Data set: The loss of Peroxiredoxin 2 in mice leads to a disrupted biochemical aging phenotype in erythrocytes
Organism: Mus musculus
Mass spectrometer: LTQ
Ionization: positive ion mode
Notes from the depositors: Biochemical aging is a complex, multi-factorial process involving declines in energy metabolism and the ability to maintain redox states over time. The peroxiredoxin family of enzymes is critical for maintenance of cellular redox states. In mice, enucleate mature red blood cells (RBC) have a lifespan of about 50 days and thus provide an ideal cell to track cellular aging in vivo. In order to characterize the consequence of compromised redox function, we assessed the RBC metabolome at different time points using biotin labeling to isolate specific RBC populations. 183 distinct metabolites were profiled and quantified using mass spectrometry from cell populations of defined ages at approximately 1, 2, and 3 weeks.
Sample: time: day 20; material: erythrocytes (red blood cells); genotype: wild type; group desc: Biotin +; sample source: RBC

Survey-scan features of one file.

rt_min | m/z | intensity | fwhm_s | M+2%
5.06 | 600.3 | 5.0e4 | 3 | 20
5.06 | 556.2 | 4.9e4 | 3 | -
5.06 | 300.1 | 4.4e4 | 8 | -
5.06 | 561.4 | 3.6e4 | 3 | -
5.06 | 644.3 | 3.2e4 | 3 | -
5.06 | 383.3 | 2.9e4 | 13 | -
5.06 | 389.2 | 1.9e4 | 3 | -
5.06 | 688.3 | 1.9e4 | 5 | -
5.06 | 807.4 | 1.6e4 | 2 | -
5.06 | 828.4 | 1.5e4 | 9 | -
5.06 | 672.7 | 1.1e4 | 5 | -
5.06 | 701.3 | 9.7e3 | 4 | -
5.06 | 715.3 | 9.5e3 | 4 | -
5.06 | 122.3 | 8.4e3 | 7 | -
5.06 | 664.3 | 8.0e3 | 9 | -
5.06 | 126.3 | 6.6e3 | 3 | -
5.07 | 384.1 | 4.1e4 | 2 | -
5.07 | 214.2 | 3.9e4 | 3 | -
5.07 | 484.2 | 2.9e4 | 11 | -
5.07 | 450.1 | 2.5e4 | 5 | -
5.07 | 662.8 | 1.9e4 | 3 | -
5.07 | 349.2 | 1.9e4 | 7 | -
5.07 | 308.1 | 1.6e4 | 16 | -
5.07 | 451.2 | 1.5e4 | 7 | -
5.07 | 496.2 | 9.7e3 | 4 | -
5.07 | 583.2 | 8.4e3 | 2 | -
5.07 | 627.0 | 7.1e3 | 3 | -
5.07 | 373.3 | 2.4e4 | 7 | -
5.07 | 282.2 | 1.8e4 | 10 | -
5.07 | 546.4 | 1.8e4 | 2 | -
5.07 | 389.4 | 1.6e4 | 3 | -
5.07 | 686.0 | 1.4e4 | 3 | -
5.07 | 423.1 | 1.4e4 | 9 | -
5.07 | 659.9 | 9.7e3 | 2 | -
5.07 | 646.3 | 8.1e3 | 5 | -
5.07 | 568.3 | 7.1e3 | 5 | -
5.07 | 565.2 | 6.4e3 | 3 | -
5.08 | 302.2 | 4.4e4 | 2 | -
5.08 | 294.1 | 2.9e4 | 8 | -
5.08 | 303.2 | 2.7e4 | 5 | -
5.08 | 650.4 | 1.5e4 | 5 | -
5.08 | 379.2 | 1.4e4 | 10 | -
5.08 | 656.5 | 1.3e4 | 5 | -
5.08 | 695.6 | 9.1e3 | 7 | -
5.08 | 607.4 | 7.7e3 | 4 | -
5.09 | 402.4 | 4.8e4 | 2 | -
5.09 | 372.3 | 3.9e4 | 2 | -
5.09 | 520.3 | 1.7e4 | 4 | -
5.09 | 449.4 | 1.4e4 | 4 | -
5.09 | 480.3 | 1.3e4 | 5 | -
5.09 | 690.4 | 1.3e4 | 7 | -
5.09 | 473.3 | 1.1e4 | 5 | -
5.09 | 549.1 | 9.9e3 | 2 | -
5.09 | 670.2 | 9.7e3 | 3 | -
5.09 | 672.1 | 8.8e3 | 3 | -
5.09 | 782.6 | 6.4e3 | 3 | -
5.09 | 453.2 | 3.9e4 | 5 | -
5.09 | 460.2 | 3.7e4 | 2 | -
5.09 | 412.4 | 3.5e4 | 5 | -
5.09 | 830.8 | 3.2e4 | 2 | -
5.09 | 543.2 | 2.1e4 | 6 | -
5.09 | 374.2 | 1.9e4 | 6 | -
5.09 | 829.6 | 1.6e4 | 3 | -
5.09 | 544.3 | 1.5e4 | 6 | -
5.09 | 524.9 | 1.3e4 | 3 | -
5.09 | 404.3 | 1.3e4 | 4 | -
5.09 | 495.2 | 1.0e4 | 5 | -
5.10 | 558.3 | 3.7e4 | 2 | -
5.10 | 353.5 | 3.5e4 | 8 | -
5.10 | 564.5 | 2.8e4 | 4 | -
5.10 | 585.9 | 2.8e4 | 3 | -
5.10 | 658.5 | 2.5e4 | 4 | -
5.10 | 528.3 | 2.5e4 | 4 | -
5.10 | 867.0 | 1.9e4 | 2 | -
5.10 | 502.2 | 1.6e4 | 4 | -
5.10 | 849.1 | 1.6e4 | 2 | -
5.10 | 529.3 | 1.6e4 | 8 | -
5.10 | 518.2 | 1.3e4 | 5 | -
5.10 | 488.2 | 1.3e4 | 4 | -
5.10 | 522.1 | 1.0e4 | 4 | -
5.10 | 836.9 | 1.0e4 | 5 | -
5.10 | 794.5 | 8.3e3 | 4 | -
5.10 | 787.1 | 6.7e3 | 6 | -
5.11 | 244.1 | 4.0e4 | 14 | -
5.11 | 563.4 | 2.6e4 | 3 | -
5.11 | 371.3 | 1.8e4 | 8 | -
5.11 | 629.0 | 1.2e4 | 3 | -
5.11 | 826.6 | 1.0e4 | 4 | -
5.11 | 709.7 | 9.9e3 | 4 | -
5.11 | 628.0 | 8.9e3 | 2 | -
5.11 | 859.0 | 4.3e4 | 3 | -
5.11 | 273.2 | 4.2e4 | 5 | -
5.11 | 834.4 | 4.0e4 | 3 | -
5.11 | 450.1 | 3.7e4 | 4 | -
5.11 | 335.2 | 2.9e4 | 4 | -
5.11 | 440.2 | 2.7e4 | 18 | -
5.11 | 416.3 | 2.3e4 | 3 | -
5.11 | 746.3 | 1.4e4 | 2 | -
5.11 | 490.3 | 1.2e4 | 2 | -
5.11 | 668.4 | 1.0e4 | 3 | -
5.11 | 570.5 | 9.6e3 | 4 | -
5.11 | 734.0 | 9.4e3 | 4 | -
5.11 | 538.2 | 8.9e3 | 4 | -
5.11 | 539.3 | 8.8e3 | 9 | -
5.12 | 442.3 | 5.5e4 | 4 | -
5.12 | 312.3 | 4.3e4 | 2 | -
5.12 | 323.3 | 3.3e4 | 20 | -
5.12 | 421.1 | 3.0e4 | 4 | -
5.12 | 427.2 | 2.9e4 | 5 | -
5.12 | 423.3 | 2.4e4 | 2 | -
5.12 | 352.2 | 2.2e4 | 5 | -
5.12 | 422.1 | 2.0e4 | 3 | -
5.12 | 405.3 | 1.9e4 | 3 | -
5.12 | 755.5 | 1.8e4 | 4 | -
5.12 | 833.2 | 1.5e4 | 8 | -
5.12 | 523.1 | 1.4e4 | 8 | -
5.12 | 665.5 | 1.3e4 | 5 | -
5.12 | 466.4 | 1.1e4 | 7 | -
5.12 | 458.1 | 9.9e3 | 5 | -
5.12 | 838.2 | 9.2e3 | 3 | -
5.12 | 719.7 | 9.0e3 | 2 | -
5.13 | 811.2 | 3.5e4 | 10 | -
5.13 | 663.5 | 2.2e4 | 4 | -
5.13 | 702.3 | 2.2e4 | 4 | -
5.13 | 658.1 | 2.1e4 | 5 | -
5.13 | 659.4 | 1.7e4 | 5 | -
5.13 | 146.2 | 1.0e4 | 20 | -
5.13 | 462.3 | 8.8e3 | 7 | -
5.13 | 524.0 | 8.1e3 | 2 | -
5.13 | 430.4 | 5.2e4 | 2 | -
5.13 | 388.3 | 4.6e4 | 3 | -
5.13 | 835.0 | 4.5e4 | 4 | -
5.13 | 685.9 | 4.4e4 | 2 | -
5.13 | 684.2 | 2.8e4 | 2 | -
5.13 | 309.3 | 2.7e4 | 4 | -
5.13 | 679.4 | 2.1e4 | 4 | -
5.13 | 660.2 | 2.0e4 | 3 | -
5.13 | 619.3 | 1.8e4 | 4 | -
5.13 | 707.5 | 1.8e4 | 2 | -
5.13 | 578.3 | 1.3e4 | 6 | -
5.13 | 467.6 | 1.3e4 | 4 | -
5.13 | 379.1 | 1.2e4 | 4 | -
5.13 | 726.3 | 9.3e3 | 6 | -
5.13 | 471.3 | 8.3e3 | 5 | -
5.13 | 818.5 | 7.1e3 | 3 | -
5.14 | 272.1 | 5.0e4 | 3 | -
5.14 | 271.2 | 4.1e4 | 3 | -
5.14 | 533.3 | 3.5e4 | 2 | -
5.14 | 679.6 | 3.5e4 | 3 | -
5.14 | 259.1 | 3.5e4 | 4 | -
5.14 | 369.3 | 3.2e4 | 8 | -
5.14 | 390.3 | 2.7e4 | 3 | -
5.14 | 661.9 | 2.6e4 | 2 | -
5.14 | 290.1 | 2.5e4 | 10 | -
5.14 | 408.6 | 2.5e4 | 2 | -
5.14 | 221.1 | 2.4e4 | 9 | -
5.14 | 728.5 | 1.9e4 | 2 | -
5.14 | 829.7 | 1.8e4 | 3 | -
5.14 | 904.0 | 1.7e4 | 4 | -
5.14 | 443.3 | 1.7e4 | 5 | -
5.14 | 767.2 | 1.5e4 | 4 | -
5.14 | 623.6 | 1.5e4 | 4 | -
5.14 | 610.2 | 1.4e4 | 3 | -
5.14 | 493.4 | 1.4e4 | 4 | -
5.14 | 757.2 | 1.3e4 | 2 | -
5.14 | 519.3 | 1.3e4 | 6 | -
5.14 | 634.6 | 1.2e4 | 4 | -
5.14 | 594.4 | 9.9e3 | 3 | -
5.14 | 854.6 | 9.0e3 | 2 | -
5.14 | 154.2 | 8.5e3 | 4 | -
5.14 | 788.5 | 7.8e3 | 4 | -
5.14 | 693.4 | 7.7e3 | 4 | -
5.15 | 306.1 | 3.1e4 | 2 | -
5.15 | 305.2 | 3.1e4 | 7 | -
5.15 | 614.1 | 2.2e4 | 2 | -
5.15 | 414.3 | 1.7e4 | 11 | -
5.15 | 795.1 | 1.6e4 | 3 | -
5.15 | 780.5 | 1.6e4 | 6 | -
5.15 | 494.4 | 1.4e4 | 3 | -
5.15 | 579.4 | 1.4e4 | 5 | -
5.15 | 861.1 | 1.3e4 | 4 | -
5.15 | 483.2 | 1.1e4 | 6 | -
5.15 | 608.3 | 9.0e3 | 3 | -
5.15 | 526.5 | 8.4e3 | 3 | -
5.15 | 142.2 | 7.3e3 | 5 | -
5.15 | 508.4 | 7.2e3 | 8 | -
5.15 | 409.2 | 5.0e4 | 2 | -
5.15 | 477.9 | 4.5e4 | 7 | -
5.15 | 364.0 | 4.2e4 | 2 | -
5.15 | 331.2 | 3.4e4 | 3 | -
5.15 | 314.2 | 2.9e4 | 4 | -
5.15 | 784.6 | 2.7e4 | 6 | -
5.15 | 275.2 | 2.1e4 | 4 | -
5.15 | 429.3 | 1.7e4 | 4 | -
5.15 | 482.2 | 1.3e4 | 7 | -
5.15 | 650.8 | 1.2e4 | 3 | -
5.15 | 840.3 | 1.2e4 | 4 | -
5.15 | 618.5 | 1.1e4 | 4 | -
5.15 | 457.3 | 1.0e4 | 2 | -
5.15 | 719.5 | 8.1e3 | 3 | -
